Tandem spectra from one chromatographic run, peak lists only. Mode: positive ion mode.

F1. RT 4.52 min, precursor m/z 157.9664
(156.959 1), (156.990 1), (157.047 1), (157.062 2), (157.088 7), (157.099 4), (157.111 1), (157.996 18), (158.003 44), (158.028 1), (158.042 1), (158.096 100), (158.118 2), (158.158 5)

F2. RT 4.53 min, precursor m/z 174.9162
(158.002 100), (158.962 6), (159.108 7), (160.016 4)

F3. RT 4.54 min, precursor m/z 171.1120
(151.048 13), (151.984 12), (155.973 100), (156.971 42), (156.983 14), (171.111 31)

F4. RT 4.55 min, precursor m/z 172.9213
(155.019 4), (158.000 100), (158.010 64), (158.100 6), (158.962 7), (159.079 4), (159.119 7)

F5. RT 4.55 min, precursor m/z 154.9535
(153.994 14), (154.011 6), (154.051 8), (154.062 3), (154.083 5), (154.098 3), (154.155 3), (154.990 100), (155.049 5), (155.062 5), (155.086 8), (155.100 7), (155.120 12), (155.130 3), (155.158 2), (155.166 4)

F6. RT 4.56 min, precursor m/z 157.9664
(157.010 1), (157.036 1), (157.064 2), (157.087 4), (157.105 2), (158.002 67), (158.097 100), (158.153 8)

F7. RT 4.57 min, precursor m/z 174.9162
(152.975 3), (155.079 3), (156.941 3), (158.003 100), (159.008 3), (159.061 5), (170.795 3)

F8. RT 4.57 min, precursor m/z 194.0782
(151.940 3), (151.948 8), (151.978 41), (152.040 4), (152.960 23), (152.985 12), (153.000 7), (153.012 10), (153.038 4), (153.949 8), (153.964 21), (153.976 4), (153.984 4), (153.996 6), (154.967 60), (154.989 86), (155.974 100), (155.998 4), (156.925 3), (156.961 6), (156.969 8), (156.993 7), (178.990 5), (179.986 4), (180.992 4)

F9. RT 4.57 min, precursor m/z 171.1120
(152.060 31), (152.977 23), (155.972 100), (155.982 25), (156.979 34), (171.115 36)

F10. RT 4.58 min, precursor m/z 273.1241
(170.111 13), (185.021 20), (189.967 100), (189.978 37), (190.941 29), (191.246 32), (191.941 13), (191.961 22), (191.975 29), (192.977 27), (194.951 43), (195.090 78), (199.913 14), (212.112 13), (231.007 17), (231.017 16), (231.036 13), (232.918 13), (232.949 15), (233.001 36), (233.908 24), (233.952 12), (234.117 17), (234.906 14), (234.932 16), (236.119 26), (243.160 15), (258.888 29)

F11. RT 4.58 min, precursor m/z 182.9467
(153.093 31), (154.097 27), (155.092 100), (161.973 25), (166.988 30), (167.015 28)

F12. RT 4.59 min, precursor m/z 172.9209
(154.093 6), (154.966 8), (156.058 5), (156.966 6), (157.997 73), (158.005 100), (158.088 5), (158.126 11), (159.006 6)

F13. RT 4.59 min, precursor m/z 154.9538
(153.964 3), (154.073 3), (154.088 8), (154.099 4), (154.131 3), (154.162 3), (154.967 10), (154.990 100), (155.074 4), (155.081 4), (155.090 3), (155.097 4), (155.105 4), (155.128 3), (155.151 5)

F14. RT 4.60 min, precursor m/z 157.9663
(156.993 1), (157.009 1), (157.063 1), (157.089 5), (157.102 2), (158.002 37), (158.012 8), (158.036 3), (158.095 100), (158.156 7)

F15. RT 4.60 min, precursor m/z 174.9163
(151.972 6), (154.967 4), (155.042 4), (155.084 8), (156.108 4), (158.002 100), (158.040 7), (158.093 4), (158.100 7), (159.008 7), (159.056 9)

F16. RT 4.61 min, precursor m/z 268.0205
(183.119 5), (185.014 5), (185.038 9), (185.944 5), (185.980 9), (187.040 4), (187.978 6), (189.135 4), (189.969 40), (189.979 15), (192.985 6), (198.995 10), (223.146 5), (225.109 5), (226.958 5), (227.036 100), (227.059 5), (227.236 6), (228.037 6), (228.237 4), (229.037 6), (229.971 6), (229.987 9), (231.020 13), (239.115 4), (250.133 7), (250.960 4), (251.195 9)

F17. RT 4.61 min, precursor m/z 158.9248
(158.003 42), (158.097 100), (158.148 3), (158.186 1), (158.962 8), (159.021 1), (159.054 2), (159.077 3), (159.101 18), (159.114 23), (159.156 1)

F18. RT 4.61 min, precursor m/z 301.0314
(172.852 18), (173.864 14), (174.866 13), (185.958 15), (199.998 23), (213.051 22), (214.898 14), (217.857 51), (217.867 31), (219.900 34), (219.957 20), (221.947 35), (229.133 27), (243.088 18), (243.904 23), (258.893 100), (258.993 15), (259.085 13), (259.874 13), (260.023 13), (261.013 14), (262.866 19), (271.993 20), (282.204 15), (283.178 13), (286.049 23), (286.692 31), (291.070 13)

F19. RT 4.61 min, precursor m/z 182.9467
(150.994 55), (154.191 100), (155.092 88), (159.967 53), (167.109 57)

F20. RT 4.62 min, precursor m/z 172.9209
(153.054 6), (154.016 5), (155.105 6), (158.004 100), (159.000 5), (159.008 7), (159.099 6)

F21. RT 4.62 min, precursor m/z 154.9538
(153.999 10), (154.063 3), (154.081 12), (154.128 10), (154.154 6), (154.861 4), (154.967 4), (154.989 100), (155.070 11), (155.087 6), (155.108 44), (155.135 7)

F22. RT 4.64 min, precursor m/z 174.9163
(149.987 3), (150.130 3), (158.004 100), (159.020 6), (159.107 15), (163.878 6), (166.984 3)

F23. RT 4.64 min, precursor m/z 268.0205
(151.149 10), (154.969 13), (157.107 15), (159.076 13), (168.047 8), (175.145 9), (185.886 14), (185.982 10), (189.972 100), (189.992 16), (197.084 9), (197.976 22), (203.029 15), (208.065 14), (226.067 12), (226.880 10), (226.904 9), (227.032 69), (227.042 73), (228.041 11), (229.040 23), (229.101 13), (229.978 17), (230.998 25), (231.010 27), (244.820 9), (253.062 12), (261.174 11)

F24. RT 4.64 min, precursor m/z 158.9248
(158.001 38), (158.096 100), (158.144 2), (158.150 1), (158.159 1), (158.956 1), (158.966 4), (159.003 5), (159.072 4), (159.098 21), (159.120 7)

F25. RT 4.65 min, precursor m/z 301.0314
(172.865 22), (174.873 14), (184.090 14), (192.977 18), (214.059 12), (214.129 14), (215.870 23), (217.012 16), (217.862 100), (218.871 19), (219.955 27), (220.864 23), (222.054 23), (244.901 17), (246.986 12), (248.142 17), (255.137 14), (257.160 22), (258.011 14), (258.881 22), (258.891 35), (259.078 15), (261.034 14), (262.006 18), (262.856 18), (262.867 38), (263.860 15), (263.869 15)

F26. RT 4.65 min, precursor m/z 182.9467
(163.077 34), (164.066 100), (164.075 75)

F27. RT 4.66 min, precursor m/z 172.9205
(155.968 6), (158.003 100), (159.025 4)

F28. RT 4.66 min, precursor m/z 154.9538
(153.988 4), (154.001 19), (154.052 5), (154.070 11), (154.103 4), (154.117 8), (154.125 6), (154.990 100), (155.037 8), (155.049 4), (155.061 3), (155.068 7), (155.083 3), (155.089 5), (155.107 11), (155.125 15), (155.148 3), (155.158 8)

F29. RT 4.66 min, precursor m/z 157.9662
(155.097 100)

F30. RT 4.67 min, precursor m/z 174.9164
(154.058 4), (157.030 3), (157.991 16), (158.003 100), (158.959 8), (159.101 4), (159.114 3), (160.104 4), (163.846 5), (169.797 4)

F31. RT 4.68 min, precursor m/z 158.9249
(158.003 71), (158.057 3), (158.095 100), (158.151 4), (158.959 3), (158.997 1), (159.003 2), (159.021 1), (159.064 1), (159.074 3), (159.099 20), (159.116 10), (159.126 4), (159.163 1), (159.191 1)

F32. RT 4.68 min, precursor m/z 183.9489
(159.083 62), (165.071 75), (165.961 100), (178.990 52), (182.123 53)

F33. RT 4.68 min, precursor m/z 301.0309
(172.861 30), (173.870 19), (188.144 15), (191.955 37), (209.027 14), (213.042 13), (216.981 12), (217.861 100), (218.020 16), (218.867 20), (220.867 19), (222.868 15), (225.166 13), (236.111 15), (254.246 28), (255.153 20), (258.896 13), (259.080 15), (260.857 14), (260.894 17), (261.099 16), (261.961 15), (262.159 13), (262.862 29), (266.919 20), (268.989 14), (272.894 13), (287.246 16)

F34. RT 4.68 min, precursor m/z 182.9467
(153.858 57), (164.069 97), (165.053 100)

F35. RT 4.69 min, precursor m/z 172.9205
(154.100 3), (155.068 5), (155.075 4), (158.001 100), (158.041 3), (170.101 5)

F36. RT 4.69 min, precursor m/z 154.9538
(153.993 26), (154.003 5), (154.032 6), (154.069 6), (154.122 11), (154.132 6), (154.897 6), (154.985 44), (154.992 100), (155.000 24), (155.067 7), (155.081 24), (155.092 4), (155.106 16), (155.123 5), (155.202 9)

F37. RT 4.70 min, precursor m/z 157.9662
(156.081 100)

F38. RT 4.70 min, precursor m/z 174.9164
(158.000 100), (158.965 8), (159.104 7), (159.942 4)

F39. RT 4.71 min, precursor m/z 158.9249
(154.072 100)

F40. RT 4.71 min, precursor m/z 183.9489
(150.142 80), (155.072 100), (155.090 89), (167.065 83), (177.124 83)

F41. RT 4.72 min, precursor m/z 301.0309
(170.870 22), (171.077 23), (173.875 32), (185.905 25), (200.012 19), (215.864 36), (217.857 96), (217.989 32), (218.838 44), (218.946 54), (219.840 22), (221.950 29), (222.975 20), (225.004 30), (238.034 19), (243.037 28), (244.851 19), (258.878 31), (259.098 24), (260.135 20), (261.005 44), (261.797 30), (262.175 20), (262.867 39), (263.864 100), (272.130 29), (274.145 20), (286.235 26)

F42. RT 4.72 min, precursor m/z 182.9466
(151.077 100), (153.973 40), (155.099 61), (157.082 41), (162.064 41), (168.080 59), (177.118 60), (178.995 50)

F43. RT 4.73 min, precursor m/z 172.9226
(151.110 6), (154.993 11), (155.081 3), (155.967 4), (158.001 100), (158.090 3)

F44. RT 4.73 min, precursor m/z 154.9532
(153.991 11), (154.018 4), (154.042 4), (154.063 4), (154.096 5), (154.115 7), (154.131 3), (154.151 3), (154.982 41), (154.991 100), (155.064 9), (155.071 7), (155.087 21), (155.104 3), (155.160 3)

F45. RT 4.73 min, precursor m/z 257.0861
(154.999 14), (171.081 6), (174.930 7), (182.057 10), (187.089 8), (189.978 12), (191.042 7), (197.127 6), (212.106 12), (215.018 17), (216.043 13), (217.001 14), (217.013 7), (218.944 7), (219.019 12), (219.045 10), (219.059 27), (228.098 24), (229.098 46), (229.136 100), (230.103 7), (230.117 7), (230.130 15), (230.144 13), (242.105 9), (243.124 8)

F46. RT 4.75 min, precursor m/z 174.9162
(157.994 28), (158.002 100), (158.093 3), (158.123 3), (158.954 5), (158.961 5), (159.008 9), (159.102 4), (159.108 6), (164.107 5)

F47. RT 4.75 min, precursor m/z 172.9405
(153.977 5), (155.049 5), (157.999 100), (158.008 60), (158.098 4), (159.117 10)

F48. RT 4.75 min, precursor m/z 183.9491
(153.098 71), (165.125 62), (166.053 100), (172.853 81), (176.121 81)

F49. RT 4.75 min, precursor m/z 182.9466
(150.973 52), (158.069 43), (159.083 52), (160.979 79), (165.100 70), (166.959 100), (170.948 71), (181.168 46)

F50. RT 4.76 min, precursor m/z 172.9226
(155.059 4), (155.107 7), (156.969 4), (157.054 5), (157.997 54), (158.005 100), (158.800 4), (158.958 9), (167.918 4), (168.831 4)

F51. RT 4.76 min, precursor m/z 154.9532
(153.998 23), (154.077 4), (154.088 10), (154.119 8), (154.157 3), (154.988 100), (155.040 4), (155.052 4), (155.063 9), (155.068 9), (155.077 6), (155.084 10), (155.110 5), (155.128 14), (155.150 3)

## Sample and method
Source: Zostera marina
This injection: material: leaf; method: UPLC-QTOF DDA MS/MS, 1 uL injection; extract: leaf surface, isopropanol dipping
Dataset: Zostera 171106 CDWpeak 150-1200mz
Keywords: seagrass
